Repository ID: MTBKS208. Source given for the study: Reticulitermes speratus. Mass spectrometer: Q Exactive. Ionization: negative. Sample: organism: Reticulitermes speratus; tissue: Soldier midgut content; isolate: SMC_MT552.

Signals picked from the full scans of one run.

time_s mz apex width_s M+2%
1398 323.029 1.3e4 58 -
1403 341.270 2.9e4 11 -
1403 404.847 1.8e4 25 -
1403 620.430 1.8e4 23 -
1403 488.879 1.3e4 40 -
1405 357.061 1.3e4 27 -
1406 279.857 1.9e4 53 -
1408 414.861 1.5e4 11 -
1408 518.833 1.4e4 26 -
1411 492.805 1.8e4 235 -
1411 475.811 1.7e4 49 -
1411 657.257 1.6e4 45 -
1411 555.798 1.5e4 89 -
1414 550.799 1.5e4 20 -
1414 496.826 1.3e4 21 -
1415 487.811 1.6e4 34 -
1415 257.993 1.5e4 11 -
1415 542.822 1.3e4 22 -
1419 453.882 1.4e4 26 -
1419 505.834 1.4e4 115 -
1420 362.934 1.7e4 105 -
1420 264.030 1.5e4 137 -
1422 459.875 1.7e4 147 -
1424 453.271 2.6e4 30 -
1425 243.947 1.4e4 176 -
1427 437.814 1.7e4 25 -
1427 424.868 1.4e4 52 -
1428 490.808 1.5e4 52 -
1430 669.458 1.9e4 15 -
1430 469.867 1.7e4 103 -
1431 472.905 1.4e4 18 -
1431 404.848 1.4e4 14 -
1431 456.885 1.3e4 26 -
1433 374.846 1.8e4 24 -
1433 310.880 1.3e4 42 -
1435 437.847 2.2e4 31 -
1435 421.842 1.3e4 22 -
1437 443.865 1.4e4 56 -
1438 608.810 1.8e4 99 -
1441 368.889 1.3e4 28 -
1443 518.832 1.3e4 44 -
1445 395.864 1.7e4 38 -
1445 511.818 1.6e4 30 -
1447 539.442 2.1e4 10 -
1447 550.798 1.5e4 57 -
1447 306.919 1.4e4 156 -
1448 447.923 2.0e4 83 -
1448 468.896 1.4e4 42 -
1450 660.710 1.6e4 36 -
1451 401.882 1.3e4 60 -
1455 400.836 1.5e4 81 -
1455 369.922 1.3e4 66 -
1458 248.900 2.2e4 52 -
1458 424.911 1.5e4 119 -
1458 290.934 1.3e4 37 -
1458 406.847 1.3e4 70 -
1459 440.792 2.1e4 29 -
1461 445.832 1.4e4 32 -
1461 485.840 1.4e4 20 -
1463 530.866 2.5e4 95 -
1463 614.829 1.3e4 18 -
1464 304.958 1.3e4 43 -
1466 421.841 1.7e4 17 -
1466 374.896 1.6e4 32 -
1466 343.045 1.4e4 28 -
1466 414.912 1.3e4 18 -
1468 490.808 1.5e4 40 -
1468 454.892 1.4e4 30 -
1468 400.858 1.3e4 37 -
1468 233.993 1.3e4 41 -
1469 353.856 1.7e4 54 -
1469 412.852 1.4e4 14 -
1471 308.961 1.4e4 52 -
1473 601.794 1.3e4 85 -
1475 305.918 1.7e4 36 -
1475 476.830 1.4e4 10 -
1476 543.429 2.2e4 10 -
1476 570.448 1.9e4 10 -
1476 660.709 1.7e4 28 -
1478 542.822 1.5e4 29 -
1478 676.796 1.3e4 17 -
1479 440.911 1.4e4 50 -
1479 496.157 1.3e4 21 -
1483 425.842 1.4e4 45 -
1483 434.893 1.3e4 67 -
1484 703.262 2.0e4 252 -
1485 430.885 1.6e4 91 -
1487 547.154 2.0e4 115 -
1487 445.832 1.3e4 7 -
1488 336.858 2.8e4 8 -
1488 488.809 2.7e4 8 -
1488 310.858 2.3e4 24 -
1488 459.328 1.9e4 11 -
1488 404.848 1.8e4 21 -
1490 295.043 1.6e4 32 -
1490 308.907 1.6e4 14 -
1490 502.859 1.3e4 32 -
1492 521.810 1.9e4 71 -
1492 392.869 1.6e4 104 -
1493 582.474 2.1e4 11 -
1493 460.857 1.4e4 53 -
1493 555.798 1.3e4 45 -
1495 487.811 1.7e4 81 -
1495 453.883 1.3e4 64 -
1497 489.828 1.5e4 35 -
1497 607.811 1.5e4 15 -
1498 434.872 2.0e4 43 -
1500 257.959 1.8e4 53 -
1501 452.847 1.5e4 26 -
1501 309.879 1.4e4 265 -
1503 533.807 2.0e4 63 -
1503 495.844 1.7e4 82 -
1503 431.891 1.5e4 38 -
1503 300.962 1.3e4 32 -
1505 327.290 3.3e4 13 -
1505 380.900 1.5e4 51 -
1505 428.838 1.4e4 42 -
1506 364.869 1.6e4 32 -
1508 496.157 1.3e4 40 -
1510 392.869 1.4e4 124 -
1511 480.170 1.4e4 26 -
1511 473.837 1.4e4 22 -
1511 406.847 1.4e4 24 -
1511 514.891 1.4e4 11 -
1513 542.822 1.5e4 105 -
1513 439.815 1.5e4 23 -
1514 585.820 1.7e4 170 -
1514 586.820 1.4e4 13 -
1516 349.945 1.8e4 22 -
1516 346.924 1.7e4 85 -
1517 384.884 1.4e4 58 -
1519 414.912 1.4e4 16 -
1519 400.858 1.3e4 38 -
1521 355.285 2.1e4 11 -
1521 547.154 1.8e4 54 -
1522 555.799 1.7e4 21 -
1522 340.907 1.6e4 166 -
1522 430.885 1.4e4 37 -
1523 562.815 1.7e4 22 -
1523 432.856 1.6e4 136 -
1523 518.832 1.5e4 48 -
1523 425.841 1.4e4 20 -
1523 459.805 1.3e4 13 -
1525 601.794 1.6e4 37 -
1529 368.889 1.5e4 67 -
1530 453.882 1.4e4 98 -
1532 346.873 1.4e4 37 -
1532 295.043 1.3e4 93 -
1532 660.710 1.3e4 24 -
1539 494.421 3.3e4 11 -
1539 470.197 1.8e4 10 -
1541 437.989 1.5e4 124 -
1541 538.185 1.4e4 7 -
1541 283.264 1.3e4 16 -
1541 454.892 1.3e4 48 -
1545 469.866 1.4e4 30 -
1547 761.506 2.9e4 7 -
1549 395.864 1.4e4 63 -
1549 452.849 1.4e4 33 -
1550 344.979 1.4e4 102 -
1550 376.891 1.3e4 94 -
1553 550.798 1.3e4 65 -
1554 469.780 2.0e4 86 -
1554 607.246 1.9e4 24 -
1556 520.776 1.6e4 123 -
1556 418.845 1.5e4 36 -
1556 443.865 1.3e4 35 -
1558 366.905 2.9e4 24 -
1558 725.440 2.8e4 12 -
1558 283.929 2.1e4 67 -
1560 489.829 1.7e4 20 -
1560 572.790 1.7e4 30 -
1560 476.830 1.3e4 20 -
1564 313.239 1.3e4 63 -
1566 257.960 1.5e4 59 -
1566 624.785 1.3e4 14 -
1570 601.795 1.6e4 18 -
1572 459.875 1.4e4 86 -
1572 434.893 1.3e4 37 -
1576 508.779 1.4e4 48 -
1578 576.424 2.2e4 10 -
1578 424.911 1.4e4 142 -
1578 469.780 1.4e4 70 -
1580 306.910 1.3e4 50 -
1584 660.708 1.6e4 19 -
1586 445.832 1.6e4 75 -
1586 369.870 1.4e4 54 -
1587 354.957 2.7e4 38 -
1589 371.004 1.3e4 131 -
1591 438.918 1.9e4 165 -
1591 384.883 1.3e4 67 -
1592 496.157 1.4e4 31 -
1595 539.824 2.4e4 26 -
1595 487.810 1.6e4 73 -
1595 406.849 1.4e4 20 -
1598 491.262 3.6e4 42 -
1598 526.847 1.3e4 57 -
1598 290.934 1.3e4 34 -
1603 502.859 1.3e4 13 -
1608 401.882 1.4e4 17 -
1609 540.823 2.9e4 20 -
1609 348.870 1.6e4 119 -
1609 404.848 1.5e4 39 -
1609 492.855 1.5e4 12 -
1611 660.709 1.3e4 26 -
1612 446.905 2.3e4 34 -
1612 384.935 1.4e4 86 -
1614 630.802 1.5e4 55 -
1614 343.894 1.4e4 71 -
1615 597.256 2.6e4 28 -
1615 483.263 2.5e4 24 -
1615 676.799 1.4e4 22 -
1617 278.903 1.5e4 59 -
1618 599.232 2.1e4 23 -
1618 310.858 1.4e4 50 -
1620 628.185 1.9e4 20 -
1620 231.871 1.3e4 55 -
1622 613.229 2.4e4 21 -
1622 519.239 2.1e4 27 -
1622 614.828 1.7e4 70 -
1624 657.257 1.6e4 52 -
1624 435.894 1.4e4 49 -
1624 273.893 1.4e4 64 -
1624 961.606 1.3e4 8 -
1626 739.456 2.0e4 7 -
1626 395.865 1.6e4 26 -
1626 339.069 1.3e4 9 -
1627 485.839 1.5e4 21 -
1627 469.866 1.5e4 43 -
1627 416.927 1.4e4 13 -
1629 601.794 1.5e4 43 -
1630 304.939 1.6e4 125 -
1634 609.522 2.9e4 10 -
1637 430.886 1.5e4 107 -
1640 601.794 1.7e4 6 -
1640 473.836 1.6e4 20 -
1641 453.822 2.1e4 46 -
1641 325.862 1.8e4 43 -
1641 384.863 1.8e4 97 -
1641 511.818 1.5e4 43 -
1641 446.834 1.4e4 79 -
1643 355.101 1.3e4 57 -
1645 542.822 1.5e4 31 -
1645 526.846 1.3e4 22 -
1646 411.384 3.5e4 10 -
1648 270.900 1.8e4 83 -
1648 278.987 1.3e4 25 -
1649 517.833 3.0e4 180 -
1649 523.456 1.9e4 8 -
1649 308.961 1.8e4 23 -
1649 676.799 1.7e4 17 -
1649 409.036 1.6e4 34 -
1649 521.810 1.5e4 31 -
1649 315.833 1.4e4 8 -
1649 408.895 1.3e4 33 -
1651 226.966 3.0e4 120 -
1651 555.798 1.7e4 115 -
1652 522.452 3.2e4 11 -
1652 302.943 1.8e4 59 -
1652 572.790 1.4e4 34 -
1652 346.873 1.3e4 85 -
1654 392.869 1.3e4 53 -
1655 667.435 2.6e4 7 -
1655 505.834 1.5e4 9 -
1658 400.858 1.8e4 8 -
1658 308.907 1.4e4 152 -
1660 492.805 1.5e4 102 -
1660 480.852 1.5e4 198 -
1662 424.868 1.4e4 25 -
1662 306.919 1.3e4 96 -
1662 476.830 1.3e4 18 -
1663 292.987 1.7e4 27 -
1663 452.849 1.6e4 99 -
1665 310.858 1.5e4 31 -
1665 374.896 1.4e4 148 -
1666 459.839 2.4e4 147 -
1666 238.931 1.3e4 55 -
1666 422.944 1.3e4 44 -
1668 355.101 1.4e4 10 -
1668 429.877 1.3e4 63 -
1669 316.876 1.8e4 51 -
1669 473.836 1.3e4 28 -
1671 461.806 1.4e4 18 -
1674 294.954 1.7e4 137 -
1674 572.790 1.5e4 24 -
1674 505.834 1.5e4 23 -
1674 368.889 1.5e4 130 -
1676 370.931 1.7e4 27 -
1676 400.836 1.6e4 92 -
1678 346.177 1.6e4 8 -
1679 295.043 1.3e4 114 -
1679 360.975 1.3e4 44 -
1683 411.882 1.4e4 52 -
1684 543.284 1.7e4 62 -
1686 592.837 1.9e4 19 -
1686 660.709 1.8e4 30 -
1686 337.862 1.3e4 72 -
1686 698.911 1.3e4 79 -
1687 428.839 1.5e4 43 -
1687 310.858 1.5e4 46 -
1687 278.902 1.4e4 51 -
1689 524.849 3.3e4 387 -
1690 585.820 1.6e4 82 -
1690 420.892 1.3e4 29 -
1695 232.914 1.8e4 90 -
1695 396.890 1.8e4 41 -
1700 717.519 2.4e4 10 -
1701 502.859 1.4e4 44 -
1703 523.849 2.3e4 27 -
1703 469.780 1.6e4 61 -
1703 767.473 1.5e4 11 -
1703 669.783 1.3e4 27 -
1705 343.894 1.6e4 106 -
1705 434.872 1.5e4 51 -
1707 721.424 2.8e4 9 -
1707 424.910 1.5e4 19 -
1707 431.892 1.4e4 7 -
1710 392.869 1.4e4 27 -
1712 356.922 1.9e4 52 -
1714 371.004 1.5e4 24 -
1715 468.896 1.7e4 30 -
1715 643.461 1.6e4 10 -
1715 361.971 1.3e4 71 -
1717 400.858 1.6e4 91 -
1717 630.803 1.5e4 67 -
1717 508.208 1.5e4 27 -
1717 520.776 1.4e4 41 -
1719 649.445 3.8e4 8 -
1722 355.322 2.6e4 11 -
1725 443.865 1.5e4 70 -
1725 257.960 1.4e4 80 -
1725 254.939 1.4e4 60 -
1728 608.811 2.2e4 24 -
1732 376.891 1.4e4 36 -
1732 332.861 1.3e4 297 -
1733 613.471 3.1e4 15 -
1736 495.318 3.2e4 16 -
1736 539.265 2.8e4 11 -
1736 495.298 2.6e4 18 -
1736 297.153 1.7e4 55 -
1736 646.197 1.6e4 17 -
1736 409.036 1.4e4 30 -
1736 387.114 1.3e4 62 -
1737 495.844 1.9e4 20 -
1737 380.900 1.5e4 16 -
1737 238.931 1.5e4 37 -
1737 429.876 1.4e4 10 -
1739 631.482 2.2e4 9 -
1739 400.837 2.0e4 53 -
1739 264.874 1.8e4 30 -
1739 335.862 1.7e4 37 -
1739 259.934 1.6e4 75 -
1739 586.185 1.5e4 21 -
1739 617.243 1.4e4 14 -
1739 304.958 1.4e4 257 -
1741 468.281 2.8e4 17 -
1741 831.503 2.4e4 19 -
1744 905.520 2.1e4 7 -
1744 679.456 1.9e4 9 -
1746 489.828 1.6e4 46 -
1746 542.822 1.6e4 121 -
1747 568.831 1.3e4 21 -
1749 400.909 2.2e4 251 -
1749 281.854 1.5e4 35 -
1751 634.445 2.3e4 9 -
1751 506.905 1.3e4 26 -
1753 300.902 2.0e4 13 -
1756 473.835 1.5e4 53 -
1758 453.298 1.3e4 12 -
1760 586.821 1.3e4 33 -
1760 443.865 1.3e4 53 -
1762 338.887 1.5e4 46 -
1762 430.885 1.4e4 70 -
1762 434.872 1.4e4 20 -
1762 357.854 1.3e4 48 -
1763 693.471 2.1e4 11 -
1763 454.892 1.4e4 28 -
1765 232.931 2.4e4 33 -
1765 572.790 1.4e4 42 -
1765 432.820 1.3e4 26 -
1767 496.826 1.5e4 115 -
1769 270.891 1.7e4 80 -
1770 476.831 1.4e4 20 -
1772 530.866 2.8e4 154 -
1772 830.498 2.7e4 13 -
1772 876.561 2.6e4 11 -
1772 257.960 1.6e4 19 -
1772 447.923 1.4e4 55 -
1774 463.897 1.3e4 42 -
1776 634.445 2.4e4 10 -
1778 343.124 1.8e4 16 -
1780 294.885 2.0e4 23 -
1782 316.948 2.9e4 606 -
1784 416.883 2.9e4 252 -
1784 500.844 1.9e4 147 -
1784 400.858 1.4e4 17 -
1787 614.828 1.4e4 45 -
1789 631.482 1.4e4 6 -
1789 492.856 1.3e4 12 -
1790 663.461 3.2e4 13 -
